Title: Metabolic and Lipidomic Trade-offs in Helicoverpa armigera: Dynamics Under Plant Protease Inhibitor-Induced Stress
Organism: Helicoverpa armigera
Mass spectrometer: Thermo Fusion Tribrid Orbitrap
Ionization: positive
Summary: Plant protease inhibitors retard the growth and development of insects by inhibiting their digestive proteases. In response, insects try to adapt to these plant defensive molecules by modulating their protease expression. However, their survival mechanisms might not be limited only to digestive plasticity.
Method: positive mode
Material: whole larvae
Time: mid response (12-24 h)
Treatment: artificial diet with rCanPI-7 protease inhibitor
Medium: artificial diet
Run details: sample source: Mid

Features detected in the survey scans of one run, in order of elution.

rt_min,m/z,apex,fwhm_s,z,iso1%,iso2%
8.76,826.591,4.1e4,30,-,-,-
8.79,441.295,2.3e5,33,1,29,-
8.79,447.402,1.3e5,15,-,-,-
8.79,326.340,5.0e4,18,-,-,-
8.82,574.374,8.5e5,11,1,28,5
8.82,464.428,4.9e5,13,1,29,-
8.82,591.400,1.1e5,13,1,34,-
8.82,431.196,1.1e5,17,-,-,-
8.82,723.490,6.1e4,20,2,70,-
8.85,685.511,5.8e5,13,1,37,-
8.85,740.518,5.3e5,22,1,45,9
8.85,405.272,2.0e5,13,1,31,-
8.85,596.448,1.1e5,13,-,-,-
8.85,468.344,9.8e4,17,1,39,-
8.85,423.283,8.3e4,18,-,-,-
8.85,707.493,7.7e4,15,1,45,-
8.85,447.344,6.8e4,37,-,-,-
8.85,807.496,5.1e4,15,-,-,-
8.85,701.477,4.9e4,26,-,-,-
8.88,689.542,1.2e6,7,1,45,11
8.88,784.487,5.6e5,13,1,56,13
8.88,468.475,4.5e5,15,1,36,-
8.88,297.277,3.3e5,15,1,19,-
8.88,826.534,2.4e5,15,1,51,-
8.88,782.493,1.2e5,15,1,44,-
8.88,618.542,1.1e5,13,1,41,-
8.88,465.333,7.5e4,13,-,-,-
8.88,265.251,7.2e4,15,-,-,-
8.88,600.553,6.2e4,13,-,-,-
8.88,755.556,6.1e4,7,-,-,-
8.88,679.464,5.1e4,18,-,-,-
8.88,353.230,4.7e4,108,-,-,-
8.91,403.352,7.5e5,15,1,26,-
8.91,398.397,3.4e5,13,1,26,-
8.91,536.501,3.3e5,15,1,41,-
8.91,420.316,1.1e5,33,-,-,-
8.91,659.509,1.1e5,18,1,44,-
8.91,365.375,1.0e5,15,-,-,-
8.91,612.444,9.8e4,15,-,-,-
8.91,726.503,9.5e4,52,-,-,-
